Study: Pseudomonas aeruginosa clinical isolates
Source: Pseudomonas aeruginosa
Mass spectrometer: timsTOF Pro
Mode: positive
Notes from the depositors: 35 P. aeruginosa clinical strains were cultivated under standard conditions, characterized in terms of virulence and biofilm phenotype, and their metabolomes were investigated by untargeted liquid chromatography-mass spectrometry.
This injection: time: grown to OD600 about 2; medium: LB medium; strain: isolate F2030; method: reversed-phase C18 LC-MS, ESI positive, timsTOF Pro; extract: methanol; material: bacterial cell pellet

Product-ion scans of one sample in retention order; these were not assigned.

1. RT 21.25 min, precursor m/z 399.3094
• [59.0577,92]
• [81.0179,143]
• [90.9812,94]
• [101.0699,80]
• [108.0430,87]
• [123.0535,68]
• [136.0728,65]
• [139.0010,70]
• [157.1038,85]
• [165.1145,63]
• [281.1354,92]
• [311.0797,77]
• [332.1607,60]
• [399.3094,999]

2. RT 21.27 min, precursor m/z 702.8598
• [90.9770,612]
• [91.9813,95]
• [106.9506,87]
• [133.0118,75]
• [156.9547,148]
• [158.9638,191]
• [226.9517,999]
• [227.9556,166]
• [252.9699,77]
• [292.9311,120]
• [356.1338,75]
• [362.9312,93]
• [430.9141,87]
• [563.5109,134]

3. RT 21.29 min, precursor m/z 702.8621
• [89.0603,67]
• [90.9766,656]
• [156.0706,60]
• [158.9642,133]
• [161.0238,73]
• [175.0977,51]
• [224.9437,98]
• [226.9520,999]
• [227.9561,54]
• [292.9309,219]
• [362.9235,95]
• [430.9088,60]
• [563.5015,96]
• [669.4517,54]

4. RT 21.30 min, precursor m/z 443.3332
• [137.0929,44]
• [138.0678,58]
• [144.0266,54]
• [157.0904,69]
• [190.0668,60]
• [190.1592,58]
• [200.1288,83]
• [224.9395,42]
• [235.1353,48]
• [308.0384,95]
• [308.1238,48]
• [401.2825,60]
• [441.4240,66]
• [443.3338,999]

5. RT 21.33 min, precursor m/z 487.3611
• [80.9482,243]
• [81.0170,229]
• [90.9776,328]
• [90.9952,89]
• [169.0891,91]
• [171.1183,115]
• [205.1014,110]
• [211.1331,108]
• [216.9215,398]
• [224.9431,117]
• [226.9512,178]
• [244.1120,87]
• [352.2497,131]
• [487.3613,999]

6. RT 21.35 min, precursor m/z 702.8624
• [89.0588,60]
• [90.9767,446]
• [103.0125,58]
• [158.9624,107]
• [224.9427,139]
• [226.9516,999]
• [238.9584,54]
• [242.9160,51]
• [294.9401,125]
• [311.2592,58]
• [343.2521,56]
• [356.0665,68]
• [362.9260,54]
• [563.4985,56]

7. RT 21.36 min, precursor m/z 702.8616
• [57.0670,73]
• [90.9762,531]
• [96.9224,50]
• [127.1447,46]
• [130.0664,50]
• [156.9542,124]
• [158.9637,132]
• [226.9529,999]
• [227.9556,170]
• [255.9959,43]
• [292.9359,115]
• [293.9282,43]
• [362.9271,114]
• [462.4062,53]

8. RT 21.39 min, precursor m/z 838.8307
• [90.9770,999]
• [156.9542,150]
• [158.9656,119]
• [164.9192,62]
• [205.0491,57]
• [226.9516,741]
• [227.9539,111]
• [292.9385,98]
• [294.9232,93]
• [294.9416,123]
• [362.9261,285]
• [416.8344,65]
• [428.8969,84]
• [430.9142,188]

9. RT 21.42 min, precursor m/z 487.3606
• [80.9475,269]
• [90.9783,248]
• [156.9541,165]
• [158.9640,83]
• [164.9175,69]
• [165.1111,171]
• [204.0805,94]
• [212.1450,69]
• [213.1397,75]
• [216.9238,187]
• [224.9351,96]
• [226.9547,187]
• [386.2963,75]
• [487.3592,999]

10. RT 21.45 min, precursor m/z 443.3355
• [80.9496,114]
• [90.9772,77]
• [97.1015,75]
• [101.0709,77]
• [172.9285,119]
• [216.9195,75]
• [293.2464,70]
• [308.1267,63]
• [325.2717,58]
• [375.0021,82]
• [394.7321,106]
• [401.3160,48]
• [403.3090,70]
• [443.3347,999]

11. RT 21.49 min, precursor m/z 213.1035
• [118.0669,40]
• [127.9681,18]
• [144.0698,17]
• [144.0820,88]
• [153.0431,23]
• [155.0601,101]
• [168.0638,27]
• [169.0755,529]
• [170.0831,308]
• [171.0882,38]
• [198.0802,106]
• [199.0836,43]
• [199.0965,25]
• [213.1024,999]

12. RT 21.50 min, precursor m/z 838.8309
• [55.0546,103]
• [59.0622,124]
• [90.9768,999]
• [91.9761,100]
• [156.9509,91]
• [158.9642,285]
• [174.1304,126]
• [224.9421,93]
• [226.9529,598]
• [360.9158,124]
• [362.9261,437]
• [364.2002,86]
• [430.9118,418]
• [697.0926,98]

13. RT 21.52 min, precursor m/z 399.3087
• [81.0170,127]
• [81.0267,93]
• [103.0740,87]
• [124.0676,57]
• [136.0070,59]
• [182.0968,57]
• [195.0974,59]
• [262.1111,66]
• [314.6725,59]
• [331.1652,70]
• [366.1678,51]
• [384.7180,81]
• [385.1784,51]
• [399.3090,999]

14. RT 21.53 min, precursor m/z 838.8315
• [90.9765,883]
• [142.9397,80]
• [156.9548,159]
• [158.9655,329]
• [187.0862,78]
• [226.9523,999]
• [243.1208,78]
• [292.9288,94]
• [352.8999,81]
• [362.9262,165]
• [362.9480,92]
• [428.9044,96]
• [430.9132,163]
• [821.6516,83]

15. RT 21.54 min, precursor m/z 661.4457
• [57.0344,57]
• [59.0503,50]
• [90.9774,66]
• [106.9492,42]
• [158.9633,69]
• [162.1353,41]
• [184.9872,40]
• [198.8626,45]
• [226.9503,94]
• [330.1819,49]
• [370.2011,42]
• [490.2507,50]
• [524.9384,41]
• [661.4471,999]

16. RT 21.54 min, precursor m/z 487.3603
• [80.9481,190]
• [81.0200,127]
• [90.9771,214]
• [101.0699,72]
• [135.1154,70]
• [148.9326,76]
• [158.9667,201]
• [183.1028,68]
• [184.9843,85]
• [194.1173,159]
• [216.9230,319]
• [226.9524,308]
• [282.8992,74]
• [487.3625,999]

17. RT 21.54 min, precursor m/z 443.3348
• [70.0634,106]
• [139.0771,95]
• [159.0665,60]
• [170.9689,72]
• [172.9288,62]
• [174.1254,81]
• [193.0816,78]
• [208.8866,60]
• [230.1166,76]
• [252.1762,78]
• [275.1134,85]
• [308.1200,53]
• [415.3198,69]
• [443.3329,999]

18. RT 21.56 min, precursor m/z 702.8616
• [65.0380,56]
• [86.0937,68]
• [90.9771,507]
• [128.9551,59]
• [156.9539,116]
• [158.9626,285]
• [162.0493,65]
• [224.9426,94]
• [226.9507,999]
• [292.9291,56]
• [294.9372,115]
• [362.9261,83]
• [363.9434,75]
• [700.6783,74]

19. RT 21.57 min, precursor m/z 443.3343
• [101.0741,66]
• [172.9285,105]
• [174.0110,66]
• [182.0190,33]
• [224.9392,47]
• [228.1754,52]
• [274.1608,36]
• [281.1379,47]
• [298.8842,33]
• [308.1228,52]
• [310.2342,59]
• [316.1616,36]
• [330.2198,40]
• [443.3341,999]

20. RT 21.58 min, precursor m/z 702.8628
• [57.0314,57]
• [64.9769,76]
• [69.0682,53]
• [85.1004,53]
• [90.9772,515]
• [128.9532,50]
• [156.9539,84]
• [158.9648,270]
• [224.9429,75]
• [226.9511,999]
• [292.9280,154]
• [362.9258,111]
• [563.5059,77]
• [700.6678,55]

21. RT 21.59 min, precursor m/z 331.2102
• [67.0544,94]
• [86.0947,118]
• [130.0647,68]
• [134.0990,50]
• [136.0765,85]
• [136.1012,76]
• [158.0974,87]
• [171.1003,78]
• [271.1259,66]
• [273.1443,76]
• [300.1655,113]
• [301.1734,61]
• [312.2716,59]
• [331.2086,999]

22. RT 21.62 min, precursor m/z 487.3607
• [80.9479,149]
• [82.9452,63]
• [90.9771,415]
• [123.1070,60]
• [156.9552,263]
• [158.9616,81]
• [214.9175,62]
• [216.9226,362]
• [222.1295,62]
• [224.9426,159]
• [226.9529,196]
• [284.8953,65]
• [329.2087,73]
• [487.3599,999]

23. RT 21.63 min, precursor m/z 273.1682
• [90.9760,202]
• [92.0627,186]
• [95.0458,111]
• [101.0716,157]
• [120.0426,186]
• [146.0607,359]
• [147.0688,206]
• [158.0601,137]
• [159.0672,509]
• [160.0685,166]
• [172.0750,516]
• [175.0647,222]
• [186.0918,180]
• [273.1697,999]

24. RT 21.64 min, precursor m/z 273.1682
• [76.0254,212]
• [80.9465,282]
• [92.0616,212]
• [130.0638,206]
• [145.0842,223]
• [146.0615,306]
• [156.0631,194]
• [159.0685,570]
• [172.0750,964]
• [175.0648,805]
• [187.0564,206]
• [188.0696,188]
• [253.1754,170]
• [273.1678,999]

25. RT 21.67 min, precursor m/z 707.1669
• [73.0458,35]
• [80.9479,34]
• [174.1293,46]
• [203.1599,44]
• [224.0657,32]
• [226.1447,33]
• [226.9556,34]
• [227.0382,31]
• [299.0064,53]
• [303.0445,32]
• [360.9218,35]
• [367.0356,38]
• [488.8702,32]
• [707.1661,999]

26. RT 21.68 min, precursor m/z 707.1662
• [74.0482,25]
• [90.9772,20]
• [115.0025,26]
• [119.0602,21]
• [221.0032,21]
• [223.0667,20]
• [226.9535,49]
• [232.0908,21]
• [242.9266,21]
• [242.9454,20]
• [356.0702,29]
• [550.4339,21]
• [705.4258,23]
• [707.1658,999]

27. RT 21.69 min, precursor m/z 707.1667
• [73.0460,44]
• [123.0415,28]
• [158.9647,48]
• [162.0496,29]
• [170.0933,31]
• [174.9373,37]
• [226.9516,68]
• [230.9271,38]
• [242.9247,62]
• [246.8934,28]
• [283.0482,39]
• [292.9291,31]
• [436.8707,38]
• [707.1677,999]

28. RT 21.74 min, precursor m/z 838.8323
• [90.9762,999]
• [156.9540,202]
• [158.9628,289]
• [176.0659,89]
• [224.9420,114]
• [226.9503,779]
• [227.0351,116]
• [232.0865,96]
• [292.9294,262]
• [294.9406,141]
• [362.9265,309]
• [430.9137,220]
• [496.8903,98]
• [566.8879,78]

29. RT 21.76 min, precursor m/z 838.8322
• [64.9774,105]
• [90.9774,926]
• [156.9525,336]
• [157.0863,77]
• [157.9542,86]
• [158.9642,334]
• [164.9213,112]
• [226.9516,999]
• [269.9962,77]
• [292.9324,222]
• [294.9414,390]
• [362.9272,370]
• [428.9018,112]
• [430.9136,293]

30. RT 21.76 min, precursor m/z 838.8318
• [90.9773,999]
• [124.9501,94]
• [156.9552,311]
• [158.9632,370]
• [185.9861,101]
• [226.9534,698]
• [294.9398,128]
• [326.8272,70]
• [362.9287,306]
• [430.9151,192]
• [473.9786,82]
• [496.8890,130]
• [498.8904,75]
• [639.4174,87]

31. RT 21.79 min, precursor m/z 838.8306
• [64.9762,97]
• [90.9766,999]
• [156.9539,113]
• [158.9635,428]
• [189.0548,74]
• [216.9208,94]
• [224.9423,218]
• [226.9530,540]
• [228.9539,126]
• [292.9283,142]
• [294.9405,86]
• [362.9276,295]
• [430.9131,83]
• [628.8412,81]

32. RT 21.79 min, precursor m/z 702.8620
• [71.0848,45]
• [90.9771,674]
• [129.9874,48]
• [156.9540,95]
• [158.9651,118]
• [174.1289,41]
• [226.9518,999]
• [228.9551,50]
• [260.1656,44]
• [294.9342,41]
• [362.9302,98]
• [428.9020,40]
• [430.9161,46]
• [700.6781,44]

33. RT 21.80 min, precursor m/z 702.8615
• [89.0589,51]
• [90.9771,509]
• [134.0972,28]
• [156.9558,110]
• [157.9563,33]
• [158.9638,144]
• [224.9421,62]
• [226.9518,999]
• [227.9538,72]
• [292.9283,101]
• [294.9326,38]
• [329.1940,28]
• [362.9319,60]
• [632.6100,39]

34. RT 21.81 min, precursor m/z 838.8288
• [90.9765,999]
• [95.0830,51]
• [156.9534,398]
• [158.9638,238]
• [224.9441,91]
• [226.9514,477]
• [227.9546,50]
• [260.1629,94]
• [292.9241,59]
• [362.9268,82]
• [414.2665,61]
• [428.9080,97]
• [430.9197,52]
• [498.8986,102]

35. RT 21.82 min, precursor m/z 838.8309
• [90.9768,999]
• [91.9800,66]
• [134.0189,73]
• [156.9556,246]
• [158.9651,113]
• [224.9420,60]
• [226.9514,734]
• [266.8734,97]
• [292.9298,185]
• [294.9370,60]
• [362.9279,269]
• [430.9152,176]
• [496.8934,60]
• [498.9145,94]

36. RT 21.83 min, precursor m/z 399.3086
• [69.0685,61]
• [81.0176,140]
• [94.0280,84]
• [97.0645,60]
• [101.0698,93]
• [108.0409,65]
• [156.9521,128]
• [165.1116,71]
• [194.1151,58]
• [198.1274,48]
• [204.0651,63]
• [236.1348,50]
• [365.1275,52]
• [399.3079,999]

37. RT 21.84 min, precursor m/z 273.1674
• [130.0660,206]
• [146.0617,375]
• [147.0686,224]
• [150.0986,132]
• [158.0602,202]
• [158.0999,165]
• [159.0688,195]
• [160.0686,187]
• [173.0767,224]
• [175.0642,298]
• [186.0566,154]
• [188.0719,154]
• [200.1438,173]
• [273.1675,999]

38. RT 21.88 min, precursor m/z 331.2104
• [97.0997,104]
• [120.0456,291]
• [130.0660,100]
• [131.0690,73]
• [132.0827,106]
• [156.0806,177]
• [158.0954,71]
• [159.1005,100]
• [186.1228,79]
• [254.1163,77]
• [258.1304,93]
• [286.1430,71]
• [287.1433,106]
• [331.2091,999]

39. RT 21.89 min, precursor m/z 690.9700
• [90.9778,238]
• [101.0708,63]
• [156.9539,66]
• [158.9633,101]
• [216.9264,135]
• [226.9505,263]
• [273.1735,67]
• [284.8996,71]
• [292.9279,93]
• [418.8737,66]
• [420.8889,69]
• [530.8554,66]
• [672.4362,66]
• [690.9691,999]

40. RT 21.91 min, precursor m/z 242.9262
• [91.0521,139]
• [106.9491,263]
• [144.0459,263]
• [144.0815,325]
• [159.0679,999]
• [159.2083,132]
• [160.0746,287]
• [170.0989,225]
• [175.0373,256]
• [176.0637,170]
• [184.9845,318]

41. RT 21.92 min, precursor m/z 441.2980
• [93.0732,106]
• [101.0693,99]
• [156.1392,168]
• [158.9607,127]
• [169.1281,137]
• [170.0956,79]
• [174.1277,161]
• [212.1455,79]
• [284.2396,120]
• [288.1983,89]
• [315.1524,137]
• [318.2294,89]
• [369.1880,103]
• [441.2946,999]

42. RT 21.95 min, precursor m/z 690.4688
• [80.9478,68]
• [90.9768,110]
• [135.0002,44]
• [156.9544,112]
• [158.9628,39]
• [224.9392,43]
• [226.9526,118]
• [271.1518,47]
• [292.9305,55]
• [317.9189,38]
• [351.0591,37]
• [430.9132,44]
• [688.6815,66]
• [690.4680,999]

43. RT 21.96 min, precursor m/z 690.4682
• [82.9453,39]
• [90.9772,149]
• [156.9543,95]
• [158.9657,97]
• [198.1249,38]
• [216.9236,36]
• [226.9475,42]
• [235.1596,38]
• [352.9000,51]
• [420.8844,49]
• [430.9168,53]
• [669.4502,70]
• [688.6725,38]
• [690.4688,999]

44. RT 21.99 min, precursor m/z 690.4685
• [90.9768,251]
• [101.0724,57]
• [156.9550,166]
• [158.9626,264]
• [197.1181,53]
• [216.9218,71]
• [226.9522,119]
• [261.1352,64]
• [292.9299,130]
• [430.9119,67]
• [486.8631,61]
• [655.4276,54]
• [688.6725,114]
• [690.4684,999]

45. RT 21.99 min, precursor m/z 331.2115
• [70.0642,82]
• [104.9732,70]
• [105.0728,121]
• [128.9533,82]
• [134.0991,102]
• [146.0581,119]
• [156.9511,107]
• [157.0881,78]
• [158.0943,97]
• [172.1096,99]
• [285.1418,61]
• [301.1695,65]
• [315.1872,61]
• [331.2109,999]

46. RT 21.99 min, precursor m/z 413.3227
• [80.9519,113]
• [82.9439,150]
• [101.0616,95]
• [144.0818,150]
• [156.0842,160]
• [156.9555,120]
• [160.9685,109]
• [169.0463,117]
• [182.0957,106]
• [189.0162,135]
• [309.1419,120]
• [330.2305,128]
• [367.1734,179]
• [413.3248,999]

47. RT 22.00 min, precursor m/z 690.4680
• [59.0595,88]
• [80.9467,94]
• [89.0605,90]
• [90.9764,462]
• [100.0827,94]
• [101.0713,109]
• [155.0679,79]
• [156.9548,471]
• [158.9654,133]
• [226.9529,439]
• [282.9056,113]
• [352.8965,83]
• [688.6751,92]
• [690.4656,999]

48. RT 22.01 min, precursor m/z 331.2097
• [98.9819,130]
• [136.0058,70]
• [137.0120,85]
• [143.0717,118]
• [156.0801,64]
• [158.0620,79]
• [158.0954,73]
• [171.1040,109]
• [174.1248,76]
• [286.1476,94]
• [300.1589,139]
• [331.2095,999]

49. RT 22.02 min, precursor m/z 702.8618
• [90.9767,701]
• [156.9545,235]
• [158.9637,182]
• [163.0285,34]
• [189.0990,33]
• [226.9519,999]
• [227.9554,69]
• [228.0404,34]
• [292.9290,67]
• [294.9427,65]
• [336.2686,39]
• [362.9254,113]
• [430.9135,42]
• [700.6737,41]

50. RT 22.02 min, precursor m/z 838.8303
• [90.9779,999]
• [93.0716,63]
• [101.0698,102]
• [156.9544,138]
• [158.9639,430]
• [226.9519,940]
• [294.9405,193]
• [298.0231,78]
• [320.9568,77]
• [362.9272,687]
• [428.8984,103]
• [430.9181,235]
• [498.9031,115]
• [779.6788,63]

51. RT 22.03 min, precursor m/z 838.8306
• [90.9771,999]
• [101.0730,148]
• [142.9398,81]
• [156.9554,92]
• [158.9646,260]
• [189.1036,79]
• [224.9400,71]
• [226.9518,938]
• [228.9549,76]
• [292.9301,109]
• [294.9395,190]
• [360.9207,66]
• [362.9282,282]
• [430.9129,123]

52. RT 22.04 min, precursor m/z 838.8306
• [90.9772,999]
• [101.0710,124]
• [122.9906,73]
• [156.9542,299]
• [158.9638,197]
• [174.1269,110]
• [226.9528,874]
• [227.9394,61]
• [292.9290,99]
• [294.9390,249]
• [301.0778,61]
• [362.9295,245]
• [430.9148,143]
• [443.3031,66]

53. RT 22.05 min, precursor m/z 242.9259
• [83.0868,444]
• [92.0507,313]
• [95.0857,313]
• [106.9498,999]
• [107.9668,605]
• [142.9390,757]
• [144.0420,343]
• [159.0692,293]
• [172.0744,202]
• [174.0561,232]
• [175.0363,172]
• [176.0643,919]
• [184.0762,293]

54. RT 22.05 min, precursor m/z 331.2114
• [60.0440,153]
• [80.9749,146]
• [98.9863,64]
• [144.0812,146]
• [156.9548,92]
• [157.0887,102]
• [158.0935,95]
• [171.1037,143]
• [176.9885,80]
• [185.1207,60]
• [223.1309,121]
• [285.1361,80]
• [317.1655,70]
• [331.2112,999]

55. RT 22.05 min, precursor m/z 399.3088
• [69.0408,46]
• [81.0182,250]
• [90.9759,50]
• [114.0916,69]
• [122.0576,45]
• [135.0007,51]
• [194.1178,56]
• [205.1195,65]
• [273.1447,55]
• [328.1173,43]
• [333.1275,56]
• [333.1641,91]
• [362.1984,48]
• [399.3090,999]

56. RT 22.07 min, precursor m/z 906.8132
• [59.0480,58]
• [90.9763,999]
• [156.9541,169]
• [158.9649,201]
• [162.0494,48]
• [164.9191,58]
• [186.9898,48]
• [226.9507,443]
• [255.9537,49]
• [294.9324,54]
• [362.9258,173]
• [430.9135,163]
• [498.9022,94]
• [634.8764,58]

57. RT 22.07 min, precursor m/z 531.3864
• [83.0112,62]
• [95.0839,51]
• [107.9682,39]
• [135.0041,41]
• [158.9662,69]
• [162.0495,57]
• [198.1276,50]
• [212.0876,63]
• [226.9496,92]
• [277.1768,54]
• [281.0023,41]
• [306.2163,44]
• [515.8843,56]
• [531.3856,999]

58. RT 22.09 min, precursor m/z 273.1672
• [103.0568,92]
• [118.0635,136]
• [120.0434,94]
• [121.0465,84]
• [144.0432,94]
• [146.0622,139]
• [158.0618,84]
• [159.0674,367]
• [160.0706,84]
• [162.0712,87]
• [172.0754,139]
• [188.0708,144]
• [216.9153,107]
• [273.1687,999]

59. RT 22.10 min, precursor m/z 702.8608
• [90.9767,636]
• [91.9831,32]
• [149.0347,32]
• [156.9543,65]
• [158.9642,218]
• [224.9438,77]
• [226.9509,999]
• [242.1955,32]
• [292.9305,70]
• [294.9407,32]
• [360.9165,37]
• [362.9272,81]
• [430.9120,43]
• [700.6718,39]

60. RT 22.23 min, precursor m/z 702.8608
• [73.0484,35]
• [90.9768,550]
• [133.0862,62]
• [156.9521,67]
• [158.9645,44]
• [216.9245,56]
• [224.9428,147]
• [226.9525,999]
• [227.9605,39]
• [292.9308,133]
• [294.9376,79]
• [362.9290,105]
• [428.9059,44]
• [563.5042,37]

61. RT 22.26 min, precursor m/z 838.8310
• [90.9768,999]
• [156.9551,275]
• [158.9645,468]
• [170.9689,69]
• [226.9516,851]
• [244.8640,62]
• [292.9323,130]
• [294.9369,101]
• [360.9135,86]
• [362.9287,375]
• [377.2449,79]
• [428.9052,108]
• [430.9164,300]
• [566.8893,94]

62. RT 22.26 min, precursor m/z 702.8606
• [89.0583,36]
• [90.9766,652]
• [121.0911,34]
• [156.9558,139]
• [157.9600,30]
• [158.9645,98]
• [224.9441,62]
• [226.9521,999]
• [292.9301,79]
• [328.1944,30]
• [362.9300,70]
• [430.9124,36]
• [700.6727,30]
• [700.9713,45]

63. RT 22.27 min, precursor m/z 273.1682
• [120.0431,51]
• [121.1019,59]
• [144.0444,57]
• [145.0537,35]
• [158.0595,104]
• [159.0675,188]
• [160.0712,207]
• [162.0554,35]
• [172.0768,330]
• [173.0797,72]
• [174.9090,53]
• [175.0588,68]
• [184.0780,61]
• [273.1678,999]

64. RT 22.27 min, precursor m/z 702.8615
• [90.9771,479]
• [156.9545,119]
• [158.9641,112]
• [172.1102,29]
• [174.1256,46]
• [224.9420,41]
• [226.9521,999]
• [228.9532,29]
• [292.9251,63]
• [294.9427,89]
• [362.9280,66]
• [430.9126,31]
• [434.2690,28]
• [700.6868,28]

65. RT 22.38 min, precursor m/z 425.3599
• [55.0541,63]
• [82.9453,37]
• [163.0368,46]
• [183.1037,75]
• [185.1620,37]
• [221.1174,45]
• [225.9087,35]
• [232.0941,52]
• [255.0988,50]
• [282.1349,33]
• [312.1743,37]
• [348.9908,30]
• [416.2338,46]
• [425.3599,999]

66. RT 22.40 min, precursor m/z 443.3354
• [69.0688,53]
• [81.0689,77]
• [102.0761,62]
• [151.1487,50]
• [170.9708,102]
• [188.1437,55]
• [190.0663,41]
• [196.0065,47]
• [203.0708,60]
• [272.1458,80]
• [308.1286,59]
• [341.1329,62]
• [370.1709,43]
• [443.3359,999]

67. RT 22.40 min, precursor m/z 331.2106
• [97.0999,97]
• [98.9837,56]
• [129.9872,89]
• [132.9899,71]
• [158.0949,195]
• [184.1137,39]
• [224.9462,48]
• [233.0927,76]
• [258.1314,58]
• [261.1475,52]
• [285.1342,48]
• [315.1876,80]
• [331.2096,999]

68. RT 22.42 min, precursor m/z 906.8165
• [90.9772,999]
• [101.0885,78]
• [156.9526,351]
• [158.9642,276]
• [172.9294,111]
• [179.9951,68]
• [226.9516,558]
• [290.9153,68]
• [292.9300,255]
• [362.9313,283]
• [417.1979,76]
• [428.9030,71]
• [430.9172,182]
• [808.0735,68]

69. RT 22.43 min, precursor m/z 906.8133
• [90.9767,999]
• [156.9540,340]
• [158.9676,115]
• [218.9223,147]
• [226.9523,436]
• [227.9556,92]
• [232.0904,122]
• [292.9298,176]
• [294.9358,111]
• [360.9200,101]
• [362.9276,289]
• [430.9151,280]
• [498.8865,86]
• [566.8864,77]

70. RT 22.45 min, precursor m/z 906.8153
• [81.0195,78]
• [90.9763,988]
• [106.9509,102]
• [156.9520,191]
• [158.9652,722]
• [226.9524,999]
• [292.9322,150]
• [292.9504,93]
• [294.9401,173]
• [306.2031,87]
• [320.9608,102]
• [360.9206,124]
• [362.9283,436]
• [430.9127,268]

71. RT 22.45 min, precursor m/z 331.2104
• [118.0651,50]
• [128.9526,46]
• [130.0681,79]
• [158.0972,97]
• [171.1080,46]
• [176.9920,54]
• [184.1097,65]
• [194.1174,61]
• [258.2224,46]
• [260.1249,67]
• [261.1492,87]
• [285.1354,54]
• [301.1720,115]
• [331.2095,999]

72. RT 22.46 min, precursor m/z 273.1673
• [59.0673,77]
• [68.0152,73]
• [82.9499,68]
• [90.9775,81]
• [130.0657,92]
• [132.0473,57]
• [143.0726,51]
• [146.0625,121]
• [158.0583,92]
• [159.0671,184]
• [160.0726,77]
• [176.0642,53]
• [188.0757,66]
• [273.1682,999]

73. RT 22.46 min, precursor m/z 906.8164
• [59.0480,55]
• [73.0461,121]
• [80.9470,90]
• [90.9768,999]
• [97.1026,60]
• [101.0707,76]
• [156.9538,172]
• [158.9637,183]
• [226.9515,599]
• [292.9293,69]
• [362.9262,336]
• [430.9129,216]
• [498.9043,87]
• [511.2777,61]

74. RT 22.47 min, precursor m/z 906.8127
• [90.9765,999]
• [106.9525,103]
• [156.9547,281]
• [158.9517,119]
• [158.9651,287]
• [170.9752,89]
• [174.1306,85]
• [226.9512,846]
• [260.1641,119]
• [294.9488,89]
• [362.9283,338]
• [428.9037,78]
• [430.9116,397]
• [431.9158,114]

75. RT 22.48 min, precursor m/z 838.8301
• [90.9764,999]
• [156.9541,231]
• [158.9505,100]
• [158.9638,236]
• [159.9699,64]
• [170.9648,60]
• [174.1293,76]
• [226.9516,747]
• [292.9292,62]
• [294.9404,61]
• [362.9274,232]
• [430.9162,135]
• [781.1846,74]
• [837.0765,71]

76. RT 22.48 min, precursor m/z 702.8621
• [64.9785,33]
• [90.9765,719]
• [156.9570,50]
• [158.9640,233]
• [224.9418,56]
• [226.9519,999]
• [227.9523,81]
• [260.1627,37]
• [292.9257,50]
• [294.9389,96]
• [362.9261,102]
• [427.2732,37]
• [430.9146,42]
• [700.6718,63]

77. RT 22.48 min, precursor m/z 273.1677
• [62.9280,59]
• [143.0731,74]
• [146.0612,70]
• [158.0591,152]
• [159.0662,444]
• [164.9955,89]
• [169.0764,70]
• [172.0750,326]
• [173.0755,66]
• [173.0870,144]
• [175.0616,87]
• [177.0435,106]
• [244.1142,66]
• [273.1666,999]

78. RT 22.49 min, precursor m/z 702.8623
• [90.9766,520]
• [156.9543,77]
• [158.9647,212]
• [170.0987,33]
• [170.9708,28]
• [224.9417,34]
• [226.9518,999]
• [292.9291,57]
• [294.9388,57]
• [307.1500,23]
• [362.9283,63]
• [430.9124,29]
• [632.3798,26]
• [700.6718,27]

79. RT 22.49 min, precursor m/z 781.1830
• [59.0489,32]
• [90.9786,79]
• [102.1282,44]
• [120.9706,32]
• [159.9671,36]
• [164.9224,52]
• [170.9696,67]
• [184.8888,36]
• [207.0327,65]
• [253.2975,32]
• [354.3121,37]
• [357.2297,34]
• [368.2186,33]
• [781.1834,999]

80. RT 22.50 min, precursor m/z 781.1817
• [73.0488,46]
• [90.9765,85]
• [142.9373,53]
• [158.9659,53]
• [165.1166,48]
• [226.9561,80]
• [236.1096,35]
• [342.0215,38]
• [387.1893,74]
• [435.3839,39]
• [453.4181,37]
• [621.4162,34]
• [779.5427,46]
• [781.1835,999]

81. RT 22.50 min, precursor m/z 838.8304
• [90.9767,999]
• [156.9536,149]
• [158.9653,210]
• [174.1311,46]
• [224.9438,60]
• [226.9515,500]
• [228.9534,48]
• [292.9303,60]
• [294.9425,97]
• [362.9276,287]
• [363.9321,43]
• [430.9137,91]
• [458.3163,44]
• [836.5748,46]

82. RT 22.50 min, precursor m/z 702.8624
• [90.9769,550]
• [131.0691,25]
• [156.9542,55]
• [158.9645,158]
• [176.1411,31]
• [223.1236,29]
• [224.9424,80]
• [226.9521,999]
• [227.9528,62]
• [292.9305,59]
• [294.9422,63]
• [362.9307,94]
• [663.5518,28]
• [679.8192,26]

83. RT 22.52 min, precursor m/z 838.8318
• [90.9766,999]
• [101.0716,43]
• [133.0883,38]
• [144.9970,44]
• [156.9550,122]
• [158.9659,237]
• [224.9415,40]
• [226.9521,857]
• [292.9307,155]
• [294.9369,68]
• [320.8597,40]
• [362.9263,350]
• [430.9151,132]
• [431.9138,81]

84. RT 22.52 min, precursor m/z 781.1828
• [73.0458,123]
• [80.9477,103]
• [90.9765,130]
• [156.9523,150]
• [158.9639,180]
• [165.1106,98]
• [174.1276,188]
• [187.0863,100]
• [199.1277,110]
• [226.9519,198]
• [252.9713,128]
• [271.9959,100]
• [779.4402,125]
• [781.1807,999]

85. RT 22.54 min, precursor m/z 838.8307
• [90.9768,999]
• [101.0699,66]
• [102.0769,35]
• [133.8227,38]
• [156.9534,82]
• [158.9639,212]
• [162.9428,44]
• [174.1280,35]
• [226.9516,559]
• [292.9298,54]
• [362.9259,205]
• [428.9054,45]
• [430.9120,182]
• [566.8917,43]

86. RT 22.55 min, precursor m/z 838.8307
• [90.9768,999]
• [91.9804,103]
• [101.0734,79]
• [156.9544,200]
• [158.9639,344]
• [226.9519,645]
• [227.9568,59]
• [292.9308,131]
• [294.9389,191]
• [360.9145,109]
• [362.9286,377]
• [363.9323,63]
• [430.9175,110]
• [837.0535,61]

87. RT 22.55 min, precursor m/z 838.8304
• [82.9442,40]
• [90.9768,999]
• [156.9557,90]
• [158.9643,163]
• [226.9516,579]
• [237.0871,58]
• [292.9308,60]
• [294.9404,112]
• [326.8275,58]
• [362.9268,348]
• [376.9822,39]
• [409.7906,41]
• [430.9156,206]
• [498.9029,64]

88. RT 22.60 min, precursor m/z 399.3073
• [81.0173,255]
• [94.0251,146]
• [136.0732,118]
• [142.9472,79]
• [156.9559,87]
• [167.0630,63]
• [172.1125,61]
• [175.0147,81]
• [189.1081,69]
• [193.0881,67]
• [204.0614,71]
• [252.1067,61]
• [380.2177,63]
• [399.3081,999]

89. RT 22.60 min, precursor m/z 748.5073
• [81.0182,64]
• [90.9747,65]
• [99.0773,61]
• [135.0027,115]
• [158.9624,173]
• [189.0979,61]
• [226.9551,72]
• [546.8307,52]
• [622.3542,64]
• [654.8543,55]
• [727.9800,115]
• [746.7486,100]
• [746.8581,70]
• [748.5074,999]

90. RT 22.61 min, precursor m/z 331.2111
• [80.0609,112]
• [86.0966,114]
• [98.9866,85]
• [116.0523,89]
• [121.1015,89]
• [134.0620,89]
• [134.0967,82]
• [157.0940,80]
• [158.0972,206]
• [224.1274,102]
• [238.1587,92]
• [287.1558,82]
• [315.1812,85]
• [331.2106,999]

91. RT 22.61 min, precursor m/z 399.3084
• [55.0521,53]
• [81.0176,109]
• [101.0699,47]
• [102.0726,43]
• [103.0755,57]
• [129.0026,39]
• [134.0934,52]
• [147.0383,46]
• [184.9831,42]
• [194.1155,49]
• [199.1392,64]
• [224.1084,40]
• [247.2431,59]
• [399.3085,999]
